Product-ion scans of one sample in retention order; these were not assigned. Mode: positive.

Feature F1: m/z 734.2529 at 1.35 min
mz,intensity
616.174,999
674.224,208
734.252,94

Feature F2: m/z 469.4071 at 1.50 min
mz,intensity
433.366,999
415.356,947
291.232,188
451.374,176
367.356,168
397.347,145
349.348,102
405.372,66
309.241,57
263.238,48
331.331,43
349.164,40
369.350,36
327.256,34
379.341,32

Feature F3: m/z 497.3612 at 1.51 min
mz,intensity
184.073,999
185.076,320
479.332,92
125.000,52

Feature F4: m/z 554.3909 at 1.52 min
mz,intensity
496.340,999
184.073,370
554.391,184
478.329,36

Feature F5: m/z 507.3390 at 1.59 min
mz,intensity
507.335,999
496.340,524
459.246,199
184.073,168
478.332,119
104.105,72
146.979,56
313.268,49
462.279,33
462.297,33
419.263,30
313.285,30
124.998,25
195.059,18
123.123,17
479.350,17
490.224,17

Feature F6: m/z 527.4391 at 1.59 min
mz,intensity
527.443,999
59.062,287
184.072,236
104.109,196
455.185,166
510.306,158
519.329,133
492.353,121
468.253,118
510.395,112
478.316,102
502.312,87
313.265,69
443.249,65
519.344,53
518.364,53
184.084,53
497.778,52
518.308,35
510.373,35
478.343,34
419.261,32
240.089,24
520.313,18
510.405,18
469.333,17
431.181,16
162.947,15
319.192,14

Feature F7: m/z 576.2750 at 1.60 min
mz,intensity
576.283,999
518.331,436
518.312,404
459.248,344
558.447,171
264.055,126
516.240,118
558.471,98
515.357,70
559.338,49
559.398,49
184.079,42
146.974,38
313.255,37
279.173,35
206.091,30
150.028,25
517.307,24
496.425,23
455.193,22
280.154,17
279.238,17
104.107,16
184.062,14

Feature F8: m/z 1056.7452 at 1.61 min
mz,intensity
518.321,999
1056.744,754
459.246,49

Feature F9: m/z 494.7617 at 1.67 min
mz,intensity
184.071,999
104.103,721
477.218,686
88.114,491
478.313,343
459.332,337
314.280,186
440.358,110

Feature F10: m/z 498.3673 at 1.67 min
mz,intensity
184.073,999
480.335,725
185.077,486
186.078,371
104.108,236
105.111,98
125.001,76
315.280,73
86.098,52
314.278,38
496.769,36
421.261,35
478.328,32

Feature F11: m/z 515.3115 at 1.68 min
mz,intensity
515.310,999
478.329,142
104.108,86
485.777,62
431.189,46
478.261,41
313.275,31
419.257,25
162.945,22
86.097,16
240.097,15
184.075,13
316.951,12
419.176,11
376.009,11
295.193,10
192.959,10
236.978,10
513.659,9
475.223,8
260.929,8
479.333,8
475.199,8
498.396,8
136.932,8
420.188,8
462.407,8
242.906,8
476.764,7
346.012,7
314.275,6
480.410,6
419.198,6
203.050,6
290.940,5
359.183,5

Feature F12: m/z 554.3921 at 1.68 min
mz,intensity
496.339,999
184.073,130
554.393,124
478.328,85

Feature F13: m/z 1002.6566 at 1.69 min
mz,intensity
1002.653,999
991.667,231
496.335,76
518.316,36
992.670,32
478.328,9
754.987,9
534.294,9
510.350,8

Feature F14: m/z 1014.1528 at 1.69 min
mz,intensity
518.319,999
1014.149,676
519.324,473
459.247,248
460.252,69

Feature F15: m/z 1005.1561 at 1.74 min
mz,intensity
1005.161,999
518.318,51
496.340,38
997.693,26
497.343,18
997.657,17
992.671,16
993.674,16
510.351,15
519.320,9
994.667,9
498.348,8
184.074,7
993.634,7
534.307,7
994.698,7
511.363,6
756.974,6
1001.932,6
994.634,5
104.107,5

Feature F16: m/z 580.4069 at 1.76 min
mz,intensity
522.354,999
184.073,166
504.342,49

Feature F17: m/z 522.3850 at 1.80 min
mz,intensity
184.073,999
504.344,778
104.108,269
339.289,111
125.000,95
520.693,75
86.098,63
258.109,57
445.271,53
166.062,38

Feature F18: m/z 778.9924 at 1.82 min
mz,intensity
518.320,999
544.338,517
778.991,467
459.249,199
485.261,95
519.324,87
545.344,53
104.107,36

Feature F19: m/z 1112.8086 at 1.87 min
mz,intensity
1112.800,999
518.321,516
544.336,222
519.327,107
522.356,104
545.340,70
520.325,66
546.342,43
459.245,31
560.311,18

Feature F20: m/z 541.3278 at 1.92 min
mz,intensity
541.327,999
523.437,150
504.346,102
505.424,99
104.107,54
506.433,53
219.174,45
487.415,32
457.195,31
524.443,27
511.795,27
488.423,26
321.213,24
184.070,24
481.341,21
469.408,20
504.271,19
506.402,16
524.316,16
445.268,14
501.229,14
339.287,14
281.240,13
317.262,12
373.952,12
263.238,12
457.214,11
524.461,11
162.943,11
470.410,10
342.658,10
240.103,9
501.217,9
281.258,9
483.361,9
129.056,9

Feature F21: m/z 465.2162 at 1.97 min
mz,intensity
235.151,999
331.148,436
448.351,420
220.123,361
213.051,309
313.136,294
237.165,234
412.327,222
259.007,187
299.119,167
259.023,158
429.332,133
281.103,111
147.021,105
225.065,105
447.345,102
357.067,89
282.053,86
223.167,85
223.153,82
195.046,82
384.331,67
430.346,67
224.169,66
112.999,60
447.165,60
447.328,60
447.374,60
430.331,59
448.227,56
131.092,55
193.101,52
187.149,52
165.031,51
119.084,49
283.051,48

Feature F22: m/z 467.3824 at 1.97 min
mz,intensity
467.387,999
404.359,746
432.356,531
450.366,435
414.345,393
59.063,126
280.237,72
279.230,64
431.357,60
449.359,59
390.344,58
381.179,53
396.339,44
320.269,32
306.256,31
403.357,31
348.299,30
344.281,30
390.365,28
330.242,27
432.063,27
232.171,26
163.148,26
386.352,25
316.240,24
396.325,23

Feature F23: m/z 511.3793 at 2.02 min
mz,intensity
184.074,999
493.349,532
185.076,293
104.107,189
105.111,55
125.000,55
328.293,52
455.140,39
86.097,38

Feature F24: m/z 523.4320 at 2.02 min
mz,intensity
184.073,999
505.348,566
185.076,270
104.107,215
105.109,61
340.292,59
125.000,54
86.096,41
521.691,36
446.275,35

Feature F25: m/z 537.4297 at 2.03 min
mz,intensity
502.398,999
520.385,428
520.417,410
184.073,332
484.370,280
519.402,274
477.173,253
173.079,242
297.248,195
492.241,157
477.192,154
281.049,154
466.374,153
477.210,123
129.105,112
347.291,105
520.259,97
501.381,95
478.230,93
436.181,89
406.370,85
59.063,76
295.234,73
278.209,71
520.447,64
519.327,64
484.403,62
479.266,62
477.229,62
440.162,59
185.086,58
187.147,39
502.376,32
479.203,31
455.370,30

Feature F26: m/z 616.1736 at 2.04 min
mz,intensity
616.178,999
557.167,113
416.255,19
599.444,16
557.282,16
417.257,15
498.153,9
433.289,8
337.238,7
133.091,7
518.338,6
614.492,5

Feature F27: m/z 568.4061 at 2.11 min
mz,intensity
510.355,999
568.408,142
184.073,125
492.348,58

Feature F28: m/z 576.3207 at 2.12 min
mz,intensity
576.324,999
531.273,198
88.113,185
119.086,61
263.130,24
397.199,20
411.182,15
307.115,13
133.064,12
558.466,10
574.496,8
433.153,8
520.334,8
520.230,6

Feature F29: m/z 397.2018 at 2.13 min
mz,intensity
397.199,999
119.084,663
263.128,145
135.076,103
217.122,71
133.061,55
380.267,47
157.097,45
107.087,41
197.125,34
111.044,25
379.208,24
87.046,23
145.101,22
296.197,21
295.201,21

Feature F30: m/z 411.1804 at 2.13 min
mz,intensity
411.177,999
133.065,650
393.255,241
394.294,120
277.100,101
59.065,47

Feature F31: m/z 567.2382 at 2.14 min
mz,intensity
567.236,999
59.063,141
509.384,56
549.441,54
507.340,33
532.445,29
526.245,21
496.404,20
508.364,16
508.265,12
465.284,12
319.189,10
514.413,8
104.107,7

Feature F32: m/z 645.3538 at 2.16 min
mz,intensity
645.358,999
532.278,211
585.253,126
115.088,104
585.371,95
531.267,75
613.429,65
609.355,48

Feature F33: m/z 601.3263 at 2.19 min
mz,intensity
601.323,999
71.061,143
531.272,22
345.203,21
345.219,19
583.455,9
583.371,8
599.404,6
541.285,5
533.289,5

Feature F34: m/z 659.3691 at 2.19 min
mz,intensity
659.365,999
129.102,577
476.344,223
600.339,187
87.057,129
599.309,104
548.317,80
128.120,67
600.299,62
558.442,60
128.082,58
124.992,38
171.123,33
170.140,22

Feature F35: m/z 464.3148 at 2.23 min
mz,intensity
464.310,999
292.297,175
310.311,90
171.137,87
429.335,85
446.300,71
447.345,60
411.332,29
383.342,24
446.277,24
223.162,15
343.013,13
401.348,12
88.112,12
305.211,11
390.279,9
447.373,8
446.330,8
421.262,8
401.335,8
390.308,8
282.051,6
98.985,6
131.083,6
231.201,6
223.059,6
121.102,6
95.089,6
446.348,5

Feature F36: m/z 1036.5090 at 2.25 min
mz,intensity
531.273,999
548.297,439
1036.508,434
506.348,88
547.265,82
411.181,58
397.195,52
562.315,33
119.083,32

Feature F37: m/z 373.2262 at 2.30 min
mz,intensity
295.197,999
264.239,775
284.269,544
338.278,480
356.282,364
283.260,227
246.231,190
356.110,168
150.136,141
355.276,128
340.249,110
263.239,107
355.237,96
121.098,68
356.303,62
355.209,56
266.999,56
162.134,54
176.156,51
81.070,50
356.231,48
338.312,47
180.185,46
95.089,41
246.216,40
245.226,40
59.064,33
320.301,30

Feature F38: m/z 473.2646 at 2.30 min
mz,intensity
473.267,999
295.194,227
59.063,161
353.152,77
455.346,48
355.216,40
353.246,40
413.256,23
355.165,21
413.336,17
353.217,16
313.211,15
455.380,12
353.234,11

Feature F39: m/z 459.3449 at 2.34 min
mz,intensity
459.343,999
279.218,132
301.144,87
339.237,77
377.266,72
399.237,52
301.212,45
339.263,44
441.357,40
399.319,40
399.293,38
424.383,34
417.310,32
442.364,25
153.020,24
415.363,19
406.380,19
357.281,18
295.195,16
287.196,16
442.407,15
399.350,14
281.047,13
339.181,13
59.062,10
184.073,10
406.360,10
59.067,8
161.127,6

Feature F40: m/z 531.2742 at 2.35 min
mz,intensity
531.271,999
119.085,402
472.295,110
397.201,97
133.064,76
411.175,54
263.127,49
307.119,47
471.295,26
342.305,25
235.147,23
279.120,18
243.100,14

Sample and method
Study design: Aedes albopictus were reared under short-day (diapause-inducing) or long-day (diapause-averting) photoperiod. Eggs were snap-frozen 11 days after oviposition. The study compares metabolomic and lipidomic profiles of diapausing and non-diapausing eggs.
Run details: method: QTOF positive mode; run type: standard; material: pooled human plasma standard
Title: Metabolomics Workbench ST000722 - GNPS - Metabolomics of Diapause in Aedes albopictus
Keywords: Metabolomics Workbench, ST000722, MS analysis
